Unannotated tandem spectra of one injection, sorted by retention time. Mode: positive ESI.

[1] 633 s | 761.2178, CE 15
147.0647 (24), 149.0442 (18), 192.0008 (10), 207.0332 (29), 208.0323 (11), 209.0268 (14), 221.0848 (39), 222.0833 (12), 223.0772 (17), 281.0503 (100), 281.0571 (22), 282.0506 (82), 283.0501 (71), 284.0508 (25), 326.9650 (24), 341.0167 (45), 342.0151 (13), 342.0247 (13), 343.0100 (13), 343.0191 (20), 344.0146 (13), 355.0672 (11), 415.0348 (15), 416.0413 (14), 417.0420 (16), 432.0850 (12), 505.1059 (17), 761.2098 (15)

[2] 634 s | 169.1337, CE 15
103.9450 (72), 109.0759 (51), 110.8406 (48), 124.1100 (100), 138.0921 (72), 150.0362 (35), 152.0921 (49), 154.1583 (44)

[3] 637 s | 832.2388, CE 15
147.0654 (16), 207.0320 (18), 208.0326 (6), 221.0838 (45), 222.0839 (11), 223.0800 (4), 265.0201 (4), 266.9982 (33), 268.0004 (6), 268.9977 (6), 281.0516 (68), 282.0514 (19), 283.0474 (11), 326.9661 (11), 341.0174 (33), 342.0121 (4), 342.0197 (6), 343.0204 (4), 355.0686 (100), 356.0706 (33), 357.0677 (22), 400.9852 (9), 402.9823 (5), 415.0366 (15), 429.0898 (7), 430.0907 (6), 503.1011 (6), 832.2332 (9)

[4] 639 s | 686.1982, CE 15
103.0401 (10), 207.0301 (34), 221.0860 (42), 223.0824 (17), 223.0879 (10), 266.9986 (15), 267.9981 (20), 269.0020 (12), 281.0502 (25), 282.0475 (14), 282.0570 (11), 283.0473 (29), 284.0465 (9), 309.2881 (9), 324.9838 (13), 325.9951 (11), 341.0199 (100), 342.0165 (86), 343.0106 (14), 343.0186 (47), 344.0150 (14), 355.0687 (16), 356.0677 (37), 357.0665 (18), 429.0897 (28), 430.0895 (24), 431.0844 (41), 686.2012 (16)

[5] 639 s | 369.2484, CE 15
109.0988 (7), 117.0717 (6), 119.0861 (5), 123.1176 (8), 133.0149 (6), 143.0881 (5), 165.0971 (6), 191.1835 (7), 241.1574 (23), 242.1609 (13), 248.9861 (8), 258.1796 (9), 266.2456 (7), 266.9933 (8), 268.2627 (100), 268.9232 (7), 268.9770 (8), 269.2656 (16), 314.9289 (7), 324.3239 (15), 324.6750 (8), 325.3291 (16), 326.9677 (10), 327.1597 (6), 327.9726 (12), 333.9714 (6), 344.9724 (6), 369.2492 (60)

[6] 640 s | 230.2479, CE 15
106.0670 (29), 108.0797 (29), 128.0636 (79), 129.1143 (37), 130.0663 (31), 131.9688 (31), 137.1098 (39), 139.1255 (71), 143.0290 (49), 145.0729 (51), 146.0829 (35), 148.0867 (41), 149.0799 (47), 159.0907 (51), 162.0891 (67), 170.0762 (63), 170.1116 (39), 178.1213 (59), 188.0820 (59), 189.1046 (55), 189.1149 (35), 197.1064 (39), 200.0923 (29), 201.0541 (33), 212.1083 (43), 213.1791 (76), 230.2452 (100)

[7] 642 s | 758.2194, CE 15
147.0628 (6), 147.0663 (14), 149.0441 (7), 207.0330 (21), 221.0835 (25), 221.0884 (9), 222.0845 (5), 265.0193 (4), 266.9998 (13), 281.0506 (100), 282.0524 (23), 283.0477 (14), 299.0618 (4), 324.9866 (5), 326.9680 (13), 327.9622 (5), 341.0174 (45), 342.0172 (9), 343.0124 (8), 355.0689 (12), 356.0690 (5), 415.0370 (13), 416.0349 (9), 429.0878 (17), 503.1023 (7), 503.1116 (7), 504.1074 (7), 758.2114 (9)

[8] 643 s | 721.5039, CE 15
125.0029 (38), 227.1997 (27), 244.7809 (19), 271.1139 (37), 293.3239 (20), 321.2022 (21), 350.9182 (100), 364.2281 (22), 384.8556 (19), 396.3355 (21), 410.9035 (17), 439.3748 (20), 499.1951 (26), 503.7386 (22), 547.1488 (19), 560.2481 (21), 569.1731 (35), 585.3735 (25), 639.4402 (40), 655.4158 (28), 669.6085 (22), 677.5276 (18), 693.5430 (23), 694.0715 (50), 705.7915 (25), 706.3051 (37), 706.4874 (26), 721.4965 (19)

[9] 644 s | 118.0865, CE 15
118.0859 (100)

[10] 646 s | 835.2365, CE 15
147.0651 (30), 207.0340 (30), 221.0833 (66), 221.0885 (20), 222.0847 (26), 223.0796 (16), 266.9970 (42), 269.0013 (25), 281.0515 (100), 282.0497 (72), 283.0474 (59), 284.0495 (26), 328.9654 (18), 341.0135 (24), 341.0241 (13), 342.0166 (16), 343.0121 (24), 355.0693 (74), 356.0642 (29), 356.0745 (39), 357.0659 (84), 358.0653 (37), 358.0738 (17), 416.0408 (13), 418.0308 (13), 429.0858 (12), 729.7773 (12), 835.2372 (13)

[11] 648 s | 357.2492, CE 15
111.0776 (14), 113.0745 (21), 114.0778 (19), 124.0767 (21), 130.0622 (14), 148.1079 (14), 154.0856 (30), 168.0936 (13), 179.1197 (15), 206.1317 (20), 224.1402 (23), 228.1610 (26), 229.1514 (62), 230.1197 (16), 237.1551 (15), 254.1252 (15), 268.2935 (58), 268.3029 (100), 268.9908 (14), 305.0550 (17), 324.9887 (35), 325.9773 (15), 326.9648 (19), 339.2229 (28), 341.0179 (46), 341.1982 (24), 342.0205 (20), 357.2477 (92)

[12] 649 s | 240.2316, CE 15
105.0554 (29), 106.0681 (37), 109.0391 (27), 125.1173 (22), 131.0837 (43), 132.0597 (24), 153.1023 (22), 154.0839 (50), 156.0718 (26), 158.0978 (24), 158.1565 (36), 173.0684 (23), 179.9695 (53), 181.0661 (53), 181.0735 (43), 192.9947 (23), 196.1712 (40), 202.1269 (39), 209.0079 (56), 222.1036 (27), 223.1186 (23), 225.0745 (33), 227.1256 (45), 240.2277 (100), 240.2336 (64)

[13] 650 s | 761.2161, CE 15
147.0649 (45), 149.0452 (28), 207.0310 (18), 221.0846 (47), 222.0859 (44), 281.0471 (99), 281.0546 (52), 282.0506 (70), 282.0584 (22), 283.0480 (100), 284.0479 (12), 327.9670 (13), 341.0181 (54), 342.0158 (43), 343.0135 (44), 343.0244 (16), 344.0141 (17), 355.0684 (28), 356.0681 (17), 357.0686 (34), 381.2155 (13), 415.0346 (13), 417.0303 (19), 417.0394 (19), 430.0887 (14), 431.0895 (13), 504.1028 (22), 761.2233 (14)

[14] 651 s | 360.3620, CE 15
105.0677 (7), 119.0847 (18), 149.0243 (11), 163.0532 (7), 174.1245 (10), 184.8460 (15), 187.0869 (8), 191.0674 (9), 198.0996 (9), 216.1421 (7), 236.8193 (10), 243.1747 (9), 244.1679 (12), 259.1605 (12), 268.3000 (58), 268.8102 (14), 269.3023 (20), 269.3080 (8), 272.0573 (7), 272.2531 (7), 296.9252 (11), 298.2554 (8), 320.1583 (10), 327.9626 (7), 337.1963 (7), 342.0063 (9), 345.1830 (8), 360.3598 (100)

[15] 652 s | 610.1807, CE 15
147.0674 (35), 184.0711 (6), 185.0506 (7), 221.0842 (31), 221.0885 (13), 222.0878 (19), 233.1273 (6), 265.0164 (7), 266.9986 (45), 268.9930 (19), 281.0499 (73), 282.0517 (15), 283.0478 (12), 285.0099 (19), 306.2831 (6), 324.1632 (7), 326.9652 (7), 353.1740 (7), 355.0688 (100), 356.0669 (10), 357.0627 (10), 357.0733 (9), 384.9464 (10), 400.9795 (14), 400.9883 (8), 577.5388 (7), 604.2651 (8), 610.1733 (7)

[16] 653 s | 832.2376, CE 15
147.0661 (25), 149.0436 (3), 207.0317 (18), 221.0840 (49), 222.0864 (3), 223.0815 (4), 225.0422 (4), 266.9989 (34), 267.9995 (10), 281.0514 (64), 282.0515 (14), 326.9646 (10), 341.0179 (26), 342.0170 (10), 343.0135 (4), 343.0208 (3), 355.0694 (100), 356.0689 (29), 357.0634 (14), 357.0730 (7), 400.9820 (9), 415.0351 (7), 416.0366 (4), 417.0318 (5), 429.0860 (10), 430.0882 (5), 503.1046 (3), 832.2432 (12)

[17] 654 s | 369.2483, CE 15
106.0658 (4), 128.0715 (5), 138.0532 (7), 144.0770 (5), 152.1064 (9), 173.1323 (13), 174.0772 (4), 177.0996 (5), 179.0881 (6), 180.1014 (5), 188.0865 (9), 212.1050 (5), 240.1608 (5), 240.1705 (7), 241.1529 (5), 241.1618 (7), 242.1576 (6), 259.7148 (5), 267.0002 (13), 268.0010 (13), 268.2627 (100), 269.2588 (5), 269.2661 (25), 290.1711 (5), 324.3212 (13), 328.9687 (6), 331.3181 (8), 369.2461 (40)

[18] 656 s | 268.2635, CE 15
105.0397 (69), 107.0879 (54), 118.0646 (42), 121.1023 (72), 132.0463 (62), 132.0794 (57), 134.0975 (43), 136.0609 (100), 153.1397 (36), 154.0579 (38), 157.1001 (51), 164.1083 (43), 165.0814 (52), 168.1127 (39), 171.0906 (38), 175.1217 (82), 178.9600 (57), 180.1752 (95), 184.0314 (49), 187.0828 (38), 193.1042 (36), 196.0427 (41), 207.0000 (43), 222.9326 (56), 225.1307 (43), 228.1090 (39), 228.1280 (38), 248.9873 (84)

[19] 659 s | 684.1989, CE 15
147.0658 (17), 149.0427 (5), 207.0327 (34), 221.0842 (37), 222.0824 (5), 265.0172 (4), 266.9983 (22), 267.9981 (6), 281.0514 (24), 324.9886 (10), 341.0165 (100), 342.0179 (24), 343.0116 (9), 344.0157 (6), 355.0688 (30), 356.0703 (16), 357.0669 (10), 359.0273 (9), 400.9823 (6), 401.9840 (6), 408.1516 (5), 429.0857 (45), 430.0881 (30), 431.0828 (7), 432.0883 (5), 469.0710 (4), 567.4886 (7), 684.2026 (9)

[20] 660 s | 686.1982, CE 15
147.0668 (17), 207.0330 (29), 208.0321 (12), 209.1671 (12), 221.0842 (50), 222.0816 (24), 223.0760 (23), 223.0828 (18), 266.9932 (24), 268.9966 (13), 281.0471 (28), 283.0460 (25), 325.9815 (14), 326.9852 (14), 341.0168 (100), 342.0168 (99), 343.0142 (78), 356.0678 (25), 357.0605 (18), 357.0710 (12), 400.9864 (14), 402.9790 (25), 429.0883 (31), 430.0843 (61), 431.0852 (68), 618.8062 (12), 625.8084 (14), 686.1904 (34)

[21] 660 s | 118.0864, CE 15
103.0556 (100), 118.0882 (53)

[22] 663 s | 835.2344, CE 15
147.0616 (10), 149.0464 (19), 207.0338 (31), 208.0350 (18), 221.0829 (50), 221.0884 (16), 222.0838 (33), 223.0815 (20), 266.9978 (29), 267.9971 (13), 268.9957 (34), 281.0511 (58), 282.0532 (60), 283.0500 (32), 326.9655 (19), 327.9686 (12), 341.0174 (39), 342.0171 (16), 343.0132 (16), 355.0660 (32), 355.0735 (24), 356.0706 (74), 357.0665 (100), 358.0671 (39), 358.0748 (15), 415.0349 (15), 752.0568 (10), 835.2319 (12)

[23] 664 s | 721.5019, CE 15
109.0623 (45), 112.0402 (60), 112.0772 (58), 141.1376 (53), 153.1033 (55), 184.0730 (41), 199.1210 (61), 228.2037 (51), 300.1920 (43), 321.1411 (50), 342.1451 (50), 380.2106 (50), 382.8640 (41), 442.6993 (48), 463.3094 (61), 496.3764 (71), 496.8118 (78), 562.3124 (63), 582.2830 (53), 594.2474 (43), 608.8002 (43), 617.3393 (55), 629.0213 (60), 647.2587 (60), 674.2675 (53), 683.4174 (63), 689.2560 (51), 721.4943 (100)

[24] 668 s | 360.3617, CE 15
102.0445 (7), 106.0754 (7), 110.0630 (5), 128.0398 (21), 145.0617 (19), 145.0673 (7), 146.0600 (54), 146.0643 (100), 196.0732 (5), 198.0676 (6), 199.0623 (6), 210.1499 (9), 228.1906 (5), 235.0298 (5), 256.1876 (8), 258.1397 (5), 265.2707 (4), 268.3000 (33), 269.3044 (10), 275.1426 (5), 283.0913 (6), 292.1847 (5), 305.1662 (6), 306.1589 (7), 327.9620 (7), 345.2242 (5), 350.6590 (7), 360.3606 (39)

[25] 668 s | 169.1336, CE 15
109.0991 (79), 115.0570 (79), 136.0382 (100)

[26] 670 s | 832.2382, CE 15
147.0655 (18), 207.0310 (16), 221.0845 (34), 222.0850 (9), 223.0804 (3), 266.9983 (30), 268.0009 (8), 281.0500 (77), 282.0513 (27), 283.0480 (8), 326.9593 (5), 326.9681 (9), 327.9685 (6), 341.0173 (22), 342.0141 (7), 355.0689 (100), 356.0699 (37), 357.0665 (23), 400.9819 (7), 401.9808 (4), 415.0344 (6), 416.0379 (5), 429.0842 (6), 430.0934 (4), 503.1049 (4), 524.5406 (5), 832.2268 (7), 832.2416 (8)

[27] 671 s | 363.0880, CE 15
102.0459 (2), 128.0397 (8), 145.0620 (3), 145.0671 (1), 146.0638 (100)

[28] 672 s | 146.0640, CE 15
128.0375 (100), 146.0633 (87)

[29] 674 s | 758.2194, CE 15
147.0656 (23), 149.0449 (8), 207.0325 (19), 208.0335 (4), 221.0845 (33), 222.0816 (5), 222.0874 (6), 266.9989 (12), 281.0503 (100), 282.0508 (24), 283.0494 (14), 324.9869 (8), 326.9644 (19), 341.0161 (43), 342.0159 (12), 343.0099 (4), 343.0167 (9), 355.0695 (25), 356.0664 (6), 415.0350 (18), 416.0368 (12), 417.0270 (4), 429.0878 (14), 430.0832 (4), 503.1034 (16), 504.1078 (6), 505.1007 (7), 758.2183 (12)

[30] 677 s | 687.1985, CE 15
147.0656 (38), 149.0429 (21), 149.0626 (31), 180.1163 (18), 207.0341 (30), 221.0817 (39), 222.0882 (38), 223.0758 (24), 266.9947 (29), 281.0475 (21), 281.0533 (19), 326.9815 (21), 341.0177 (61), 342.0189 (55), 343.0143 (100), 344.0166 (27), 345.0103 (33), 355.0631 (19), 356.0717 (25), 357.0662 (35), 402.9857 (18), 431.0721 (18), 431.0872 (79), 432.0924 (20), 561.5249 (18), 614.7680 (18), 642.6095 (17), 687.1969 (22)

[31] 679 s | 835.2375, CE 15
147.0645 (23), 149.0628 (11), 207.0326 (22), 208.0325 (13), 221.0849 (42), 222.0852 (20), 223.0818 (23), 224.0879 (12), 266.9995 (36), 267.9982 (18), 268.9968 (14), 281.0502 (75), 282.0506 (61), 283.0466 (53), 327.9688 (10), 341.0182 (20), 342.0154 (13), 343.0082 (16), 355.0696 (100), 356.0620 (29), 356.0712 (45), 357.0654 (52), 357.0754 (22), 358.0675 (21), 417.0289 (10), 505.0938 (11), 835.2283 (14), 835.2453 (43)

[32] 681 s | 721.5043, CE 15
110.0692 (60), 211.1461 (39), 240.1322 (40), 257.1030 (88), 303.2961 (67), 327.0764 (37), 342.0986 (40), 351.0905 (37), 417.2484 (44), 432.2317 (46), 442.2336 (61), 445.8656 (42), 477.2431 (68), 531.1183 (39), 539.0113 (65), 542.7953 (42), 548.2339 (46), 552.3329 (51), 584.8510 (39), 595.2752 (40), 597.8055 (37), 612.1734 (58), 614.1579 (100), 621.8097 (60), 629.2886 (37), 643.3077 (47), 701.3094 (63), 721.4968 (63)

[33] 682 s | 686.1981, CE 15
147.0689 (16), 207.0323 (35), 221.0797 (31), 222.0817 (31), 223.0768 (19), 266.9973 (35), 268.9896 (17), 281.0524 (49), 282.0527 (21), 284.1168 (20), 324.9882 (18), 325.9877 (22), 341.0158 (100), 342.0108 (37), 342.0221 (34), 343.0122 (50), 343.0200 (26), 355.0666 (38), 356.0669 (51), 357.0573 (16), 357.0652 (16), 400.9868 (16), 403.4930 (15), 429.0875 (39), 430.0895 (29), 431.0889 (85), 666.3275 (17), 686.2062 (23)

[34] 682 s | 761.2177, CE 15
147.0624 (21), 147.0666 (32), 207.0324 (28), 208.0282 (15), 221.0836 (29), 222.0839 (12), 223.0824 (16), 268.0008 (11), 268.9967 (27), 281.0511 (100), 282.0511 (54), 283.0468 (60), 283.0544 (12), 284.0486 (19), 285.0443 (13), 326.9651 (16), 327.9623 (13), 328.9703 (11), 341.0171 (16), 342.0166 (25), 343.0167 (33), 343.0235 (13), 356.0735 (18), 357.0745 (14), 417.0323 (28), 504.1103 (12), 506.1104 (12), 761.2167 (39)

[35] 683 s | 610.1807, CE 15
147.0659 (11), 149.0452 (6), 200.0820 (7), 208.0285 (12), 221.0821 (14), 221.0891 (9), 250.9664 (9), 266.9977 (55), 267.0027 (21), 268.0005 (13), 281.0498 (47), 282.0551 (12), 283.0464 (9), 289.1680 (6), 326.9678 (8), 327.1752 (7), 327.9663 (6), 355.0680 (100), 356.0751 (10), 357.0626 (27), 363.3748 (7), 392.0105 (10), 400.9845 (11), 402.9847 (9), 416.0392 (8), 422.9681 (7), 456.4706 (9), 490.6954 (9)

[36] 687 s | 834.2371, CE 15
147.0651 (12), 207.0328 (17), 221.0840 (52), 222.0840 (22), 223.0865 (11), 266.9985 (47), 267.9976 (14), 268.0037 (10), 281.0506 (83), 282.0520 (35), 283.0478 (17), 326.9644 (17), 341.0161 (23), 342.0163 (15), 343.0154 (11), 355.0694 (100), 356.0688 (67), 357.0666 (35), 357.0748 (9), 358.0652 (8), 358.0758 (7), 400.9828 (12), 415.0368 (9), 416.0367 (10), 429.0840 (9), 430.0893 (9), 504.1065 (13), 834.2263 (19)

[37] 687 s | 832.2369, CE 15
147.0658 (22), 149.0450 (6), 207.0335 (15), 221.0844 (41), 222.0854 (7), 223.0823 (4), 266.9978 (27), 281.0501 (60), 282.0528 (16), 283.0490 (9), 326.9650 (15), 327.9698 (5), 341.0157 (20), 342.0141 (7), 355.0690 (100), 356.0672 (24), 356.0744 (11), 357.0652 (17), 357.0732 (5), 400.9792 (6), 400.9872 (8), 401.9839 (6), 415.0345 (11), 416.0300 (7), 429.0907 (8), 430.0845 (4), 503.1044 (4), 832.2318 (11)

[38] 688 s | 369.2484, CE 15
100.0778 (2), 116.1079 (3), 129.1050 (4), 150.0933 (2), 184.1151 (5), 209.1310 (2), 220.7581 (2), 240.1631 (4), 241.1557 (36), 242.1592 (5), 255.9672 (3), 266.9892 (5), 267.0022 (13), 268.2622 (34), 269.2665 (5), 272.2014 (3), 283.8558 (4), 296.1877 (7), 324.1872 (3), 324.3293 (3), 325.2568 (4), 326.9697 (4), 328.9659 (3), 343.0246 (3), 351.2376 (4), 355.0743 (4), 356.0753 (3), 369.2489 (100)

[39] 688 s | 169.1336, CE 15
137.0666 (93), 138.0534 (79), 152.0646 (54), 152.1189 (82), 153.0466 (71), 154.0333 (100)

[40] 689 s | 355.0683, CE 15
108.0557 (19), 133.0981 (20), 134.0583 (19), 137.1096 (32), 155.0576 (19), 191.1060 (37), 209.0228 (25), 210.0367 (26), 215.0776 (21), 248.9865 (20), 250.9690 (64), 252.9654 (20), 254.9298 (29), 262.3033 (35), 266.9958 (100), 267.9977 (63), 268.9928 (20), 284.1438 (28), 304.9037 (19), 310.1865 (30), 315.1605 (19), 316.1245 (26), 326.9633 (28), 335.6986 (50), 339.1854 (46), 340.1933 (20), 340.3466 (21), 344.2080 (23)

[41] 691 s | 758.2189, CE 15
147.0653 (23), 149.0448 (8), 207.0322 (18), 221.0854 (30), 222.0858 (7), 223.0824 (4), 266.9985 (14), 281.0504 (100), 282.0516 (39), 283.0482 (17), 299.0602 (5), 324.9911 (6), 326.9654 (20), 327.9644 (4), 341.0167 (39), 342.0170 (15), 343.0143 (14), 355.0678 (14), 356.0704 (7), 415.0362 (11), 416.0357 (10), 429.0869 (9), 430.0854 (6), 431.0819 (6), 503.1061 (11), 504.1148 (3), 505.0965 (4), 758.2200 (13)

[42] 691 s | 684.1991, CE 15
147.0649 (24), 185.0378 (8), 207.0327 (26), 209.0309 (8), 221.0850 (38), 222.0849 (12), 250.9665 (6), 266.9998 (31), 267.9988 (7), 281.0510 (29), 282.0501 (5), 324.9814 (8), 341.0166 (100), 342.0182 (25), 343.0133 (23), 343.0233 (5), 355.0670 (33), 356.0736 (8), 357.0673 (11), 400.9740 (5), 400.9861 (9), 401.9832 (6), 429.0852 (56), 430.0835 (14), 430.0963 (11), 431.0766 (5), 431.0890 (6), 684.1970 (11)

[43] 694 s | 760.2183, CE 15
147.0655 (25), 148.0675 (12), 149.0451 (15), 207.0327 (36), 208.0337 (9), 221.0845 (42), 222.0828 (12), 223.0806 (9), 267.0000 (10), 281.0504 (100), 282.0505 (42), 283.0462 (41), 326.9698 (17), 327.9638 (23), 328.9576 (15), 328.9637 (12), 341.0174 (45), 342.0105 (14), 342.0204 (29), 343.0148 (23), 355.0670 (18), 415.0377 (13), 416.0332 (12), 417.0257 (10), 429.0889 (11), 431.0856 (17), 506.1056 (11), 760.2103 (12)

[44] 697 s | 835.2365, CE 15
150.0463 (9), 207.0306 (11), 221.0850 (62), 222.0881 (16), 223.0812 (11), 266.9984 (14), 267.9962 (15), 268.9960 (20), 269.9944 (9), 281.0515 (60), 282.0514 (34), 283.0503 (39), 283.2438 (9), 299.0648 (8), 328.9599 (12), 341.0162 (18), 342.0117 (16), 355.0702 (100), 356.0599 (13), 356.0677 (62), 357.0670 (88), 358.0621 (11), 400.9842 (10), 402.9770 (9), 429.0797 (11), 431.0857 (7), 810.5984 (7), 828.1202 (12)

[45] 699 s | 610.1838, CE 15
147.0658 (39), 176.8732 (13), 221.0809 (44), 221.0889 (27), 222.0849 (26), 265.0229 (16), 266.0224 (14), 266.9977 (100), 267.0068 (20), 281.0474 (28), 281.0550 (41), 281.0603 (14), 285.0028 (12), 296.0888 (23), 299.0709 (14), 321.9558 (13), 326.9690 (28), 355.0703 (89), 356.0690 (61), 357.0741 (23), 358.3295 (17), 371.0989 (14), 402.9733 (17), 413.2209 (13), 428.3138 (12), 516.7633 (13), 557.6241 (12), 577.1374 (14)

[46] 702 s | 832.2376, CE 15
147.0666 (22), 148.0679 (7), 207.0289 (6), 207.0338 (20), 221.0853 (41), 222.0848 (15), 266.9969 (19), 267.0027 (16), 268.0005 (7), 281.0509 (83), 282.0499 (16), 283.0461 (7), 299.0638 (5), 326.9663 (8), 341.0158 (28), 342.0150 (5), 342.0253 (5), 343.0126 (4), 355.0680 (100), 356.0704 (40), 357.0580 (5), 357.0683 (12), 400.9831 (9), 415.0337 (16), 416.0396 (8), 417.0356 (6), 429.0872 (12), 832.2294 (11)

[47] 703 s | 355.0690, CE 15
103.0778 (52), 111.0450 (35), 112.0748 (38), 136.0873 (31), 165.0883 (42), 176.1258 (33), 178.9659 (68), 198.1296 (36), 200.1400 (44), 215.8357 (74), 222.9379 (44), 227.1300 (48), 229.1541 (100), 238.1117 (35), 250.9614 (81), 250.9695 (71), 266.2790 (34), 266.9964 (88), 267.0031 (69), 267.9905 (34), 267.9991 (71), 268.9941 (49), 269.0077 (31), 276.2712 (51), 281.1017 (29), 294.1589 (29), 334.3227 (41), 340.2176 (29)

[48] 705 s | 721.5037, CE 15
139.9180 (27), 230.0199 (35), 247.1633 (33), 264.1551 (49), 266.1113 (32), 267.1178 (50), 335.8457 (40), 338.2061 (27), 435.9228 (39), 453.4939 (38), 486.4202 (29), 524.7050 (30), 550.8109 (54), 562.2525 (93), 571.2383 (54), 586.2163 (40), 626.6378 (30), 628.6631 (33), 638.2892 (28), 638.4199 (49), 649.5768 (52), 658.8499 (62), 668.9102 (82), 669.6590 (51), 693.4914 (28), 698.3491 (34), 703.6453 (32), 721.4986 (100)

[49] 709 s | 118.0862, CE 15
118.0849 (100)

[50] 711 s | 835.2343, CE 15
147.0671 (12), 207.0319 (18), 208.0289 (9), 221.0840 (69), 222.0845 (13), 222.0908 (14), 223.0834 (20), 267.0006 (32), 267.9961 (23), 268.0040 (11), 268.9971 (13), 270.9895 (10), 281.0501 (35), 281.0571 (10), 282.0510 (40), 283.0477 (36), 284.0514 (9), 328.9604 (10), 328.9674 (9), 341.0181 (24), 342.0163 (16), 343.0152 (18), 355.0691 (100), 356.0696 (55), 357.0678 (85), 358.0583 (11), 358.0696 (19), 416.0333 (14)

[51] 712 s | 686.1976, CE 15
147.0620 (23), 147.0672 (40), 207.0323 (24), 208.0325 (29), 209.0307 (15), 221.0844 (42), 222.0906 (23), 266.9977 (27), 267.9997 (20), 268.9963 (37), 269.0060 (13), 281.0503 (46), 282.0495 (35), 325.9839 (14), 341.0175 (100), 342.0100 (24), 342.0194 (63), 343.0167 (76), 355.0732 (28), 356.0713 (45), 357.0717 (28), 401.9892 (31), 429.0912 (34), 430.0797 (17), 430.0864 (43), 430.0964 (20), 431.0836 (78), 686.1913 (19)

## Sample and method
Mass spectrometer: Waters SYNAPT G2-S
